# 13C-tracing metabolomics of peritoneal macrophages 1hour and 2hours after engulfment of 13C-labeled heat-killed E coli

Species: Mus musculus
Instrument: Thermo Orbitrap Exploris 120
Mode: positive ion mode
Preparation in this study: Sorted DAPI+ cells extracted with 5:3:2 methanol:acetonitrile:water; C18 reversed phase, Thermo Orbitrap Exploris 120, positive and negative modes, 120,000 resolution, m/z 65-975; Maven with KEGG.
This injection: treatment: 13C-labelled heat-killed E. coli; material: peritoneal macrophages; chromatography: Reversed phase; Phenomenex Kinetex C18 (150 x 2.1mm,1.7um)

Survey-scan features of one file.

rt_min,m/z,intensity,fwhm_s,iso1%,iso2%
1.85,223.169,4.8e4,3,-,-
1.85,352.233,4.2e4,2,-,-
1.85,101.096,4.0e4,6,-,-
1.86,114.074,7.5e5,7,-,-
1.86,441.246,3.8e5,4,22,-
1.86,217.180,1.9e5,4,14,-
1.86,170.096,1.3e5,83,-,-
1.86,271.115,6.6e4,2,-,-
1.86,328.915,6.5e4,6,-,-
1.86,166.991,6.3e4,9,-,-
1.86,218.121,5.8e4,1,-,-
1.86,184.115,4.5e4,2,-,-
1.86,112.967,4.5e4,9,-,-
1.86,110.521,3.4e5,11,-,-
1.86,174.953,1.9e5,12,-,-
1.86,401.253,1.5e5,2,-,-
1.86,100.014,1.2e5,10,-,-
1.86,287.889,8.9e4,7,-,-
1.86,109.524,8.6e4,8,-,-
1.86,405.285,7.5e4,2,-,-
1.86,339.142,7.0e4,2,-,-
1.86,209.201,5.6e4,3,-,-
1.86,456.126,5.3e4,1,-,-
1.86,396.903,5.1e4,4,-,-
1.86,216.159,4.1e4,1,-,-
1.87,303.058,1.7e5,11,-,-
1.87,291.196,1.3e5,2,25,-
1.87,269.136,6.0e4,3,-,-
1.87,445.277,4.6e4,2,-,-
1.87,118.528,3.8e5,14,-,-
1.87,187.133,1.0e5,2,-,-
1.87,133.975,7.2e4,11,-,-
1.87,423.295,6.2e4,2,-,-
1.87,78.999,5.1e4,6,-,-
1.88,184.986,8.5e5,2,-,-
1.88,109.023,7.9e5,12,-,-
1.88,100.510,7.5e5,9,-,-
1.88,199.169,5.2e5,2,14,-
1.88,139.988,4.5e5,5,-,-
1.88,246.243,3.8e5,2,16,-
1.88,345.227,3.2e5,4,20,-
1.88,119.014,2.7e5,14,-,-
1.88,239.162,2.1e5,2,-,-
1.88,309.206,8.1e4,4,-,-
1.88,202.126,6.9e4,3,-,-
1.88,128.107,6.5e4,4,-,-
1.88,297.056,5.7e4,1,-,-
1.88,133.033,4.7e4,5,-,-
1.88,399.147,4.6e4,3,-,-
1.88,119.514,4.5e4,5,-,-
1.88,326.937,4.4e4,9,-,-
1.88,183.988,1.4e5,8,-,-
1.88,530.324,1.0e5,6,-,-
1.88,120.026,8.9e4,12,-,-
1.88,300.290,5.9e4,2,-,-
1.88,112.528,5.1e4,5,-,-
1.89,112.520,3.2e5,10,-,-
1.89,152.995,1.6e5,10,-,-
1.89,114.017,1.4e5,9,-,-
1.89,98.014,1.4e5,18,-,-
1.89,318.887,6.8e4,7,-,-
1.89,252.973,6.5e4,8,-,-
1.89,310.162,6.3e4,5,-,-
1.89,213.983,8.2e4,6,-,-
1.89,119.528,7.5e4,8,-,-
1.89,196.017,6.0e4,9,-,-
1.89,142.123,5.1e4,2,-,-
1.89,331.209,4.9e4,2,-,-
1.89,125.096,4.6e4,12,-,-
1.89,160.984,4.5e4,8,-,-
1.89,127.112,9.8e5,2,9,-
1.89,185.115,9.6e5,2,8,-
1.89,184.986,8.7e5,8,7,-
1.89,163.133,5.3e5,2,8,-
1.89,113.017,5.2e5,12,-,-
1.89,115.964,4.5e5,12,-,-
1.89,145.122,3.8e5,2,-,-
1.89,130.533,3.7e5,11,-,-
1.89,111.519,3.2e5,13,-,-
1.89,140.996,1.1e5,12,-,-
1.89,107.071,9.7e4,2,-,-
1.89,212.164,8.7e4,2,-,-
1.89,309.227,8.2e4,2,-,-
1.89,207.186,7.3e4,6,-,-
1.89,167.107,6.1e4,6,-,-
1.89,379.251,5.3e4,2,-,-
1.89,92.504,5.2e4,9,-,-
1.89,181.988,4.9e4,14,-,-
1.89,221.190,4.3e4,4,-,-
1.90,91.505,3.3e5,11,-,-
1.90,360.275,8.7e4,1,-,-
1.90,188.979,6.4e4,10,-,-
1.90,283.188,6.1e4,5,-,-
1.90,108.023,5.4e4,14,-,-
1.90,230.175,5.2e4,1,-,-
1.90,101.012,4.7e4,7,-,-
1.90,131.022,4.7e4,5,-,-
1.90,181.159,4.5e4,8,-,-
1.90,142.991,4.1e4,9,-,-
1.90,156.991,6.3e5,11,-,-
1.90,158.986,2.7e5,11,-,-
1.90,207.159,1.2e5,2,-,-
1.90,229.141,8.6e4,4,-,-
1.90,390.285,7.8e4,2,-,-
1.90,411.304,7.7e4,6,-,-
1.90,279.019,5.9e4,1,-,-
1.90,91.009,5.2e4,11,-,-
1.90,243.196,4.9e4,5,-,-
1.90,119.029,4.6e4,7,-,-
1.90,176.954,4.4e4,5,-,-
1.90,302.305,4.3e4,2,-,-
1.91,111.522,7.9e5,14,-,-
1.91,367.209,5.1e5,2,23,-
1.91,139.988,4.9e5,9,-,-
1.91,327.217,4.4e5,2,17,-
1.91,502.293,2.4e5,4,-,-
1.91,174.957,1.9e5,10,-,-
1.91,371.240,1.1e5,3,-,-
1.91,89.008,1.1e5,18,-,-
1.91,253.178,4.1e4,4,-,-
1.91,130.522,2.5e5,14,-,-
1.91,349.258,1.8e5,2,25,-
1.91,132.035,1.3e5,11,-,-
1.91,184.002,7.2e4,11,-,-
1.91,233.078,6.9e4,2,-,-
1.91,251.162,6.6e4,2,-,-
1.91,482.361,5.3e4,11,-,-
1.91,131.035,4.3e4,7,-,-
1.91,143.107,4.0e4,11,-,-
1.92,90.507,8.6e5,12,-,-
1.92,132.531,4.1e5,13,-,-
1.92,186.981,3.4e5,14,-,-
1.92,109.522,2.7e5,24,-,-
1.92,183.078,1.3e5,2,-,-
1.92,213.185,1.3e5,4,-,-
1.92,268.063,7.7e4,2,-,-
1.92,176.952,6.4e4,9,-,-
1.92,215.983,5.5e4,9,-,-
1.92,270.064,4.5e4,1,-,-
1.92,353.145,8.2e4,1,-,-
1.92,160.043,7.8e4,2,-,-
1.92,232.137,7.8e4,2,-,-
1.93,335.106,1.5e5,1,-,-
1.93,403.743,9.6e4,8,-,-
1.93,219.195,8.1e4,2,-,-
1.93,200.164,8.0e4,2,-,-
1.93,222.146,4.9e4,1,-,-
1.93,176.071,4.9e4,2,-,-
1.93,226.012,5.9e4,13,-,-
1.93,318.191,5.6e4,2,-,-
1.93,793.471,4.8e4,6,-,-
1.93,423.235,4.1e4,2,-,-
1.93,295.151,7.0e4,3,-,-
1.93,113.519,5.1e4,9,-,-
1.93,526.377,4.6e4,8,-,-
1.93,378.249,4.3e4,6,-,-
1.94,226.180,4.5e5,2,13,-
1.94,244.191,4.2e5,2,16,-
1.94,266.173,2.0e5,2,-,-
1.94,209.013,1.0e5,11,-,-
1.94,386.290,5.9e4,1,-,-
1.94,135.081,4.8e4,2,-,-
1.94,524.371,7.5e5,11,-,-
1.94,290.269,1.4e5,2,-,-
1.94,133.530,7.0e4,11,-,-
1.94,200.237,6.7e4,2,-,-
1.94,251.619,6.6e4,2,-,-
1.94,271.274,5.7e4,3,-,-
1.94,389.251,4.2e4,1,-,-
1.95,405.285,8.7e5,2,25,-
1.95,369.264,1.6e5,2,27,-
1.95,175.169,1.2e5,2,-,-
1.95,230.106,9.8e4,2,-,-
1.95,199.131,8.5e4,2,-,-
1.95,250.619,7.0e4,2,-,-
1.95,205.017,6.9e4,12,-,-
1.95,367.173,6.4e4,4,-,-
1.95,157.159,4.7e4,2,-,-
1.95,301.285,4.5e4,2,-,-
1.95,422.311,5.0e5,2,23,-
1.95,230.248,2.9e5,2,14,-
1.95,450.343,2.2e5,2,36,-
1.95,141.983,2.1e5,13,-,-
1.95,165.991,1.0e5,11,-,-
1.95,379.251,6.2e4,4,-,-
1.95,790.560,6.1e4,12,-,-
1.95,371.316,5.5e4,9,-,-
1.95,311.222,4.7e4,14,-,-
1.95,444.244,4.5e4,1,-,-
1.96,434.305,7.7e4,3,-,-
1.96,269.211,7.4e4,9,-,-
1.96,407.756,5.2e4,9,-,-
1.96,362.217,5.1e4,6,-,-
1.96,285.290,4.8e4,2,-,-
1.96,400.764,3.0e5,9,-,-
1.96,207.018,2.6e5,12,-,-
1.96,85.076,2.6e5,2,-,-
1.96,186.131,1.9e5,10,-,-
1.96,401.761,9.7e4,9,64,-
1.96,272.258,8.1e4,2,-,-
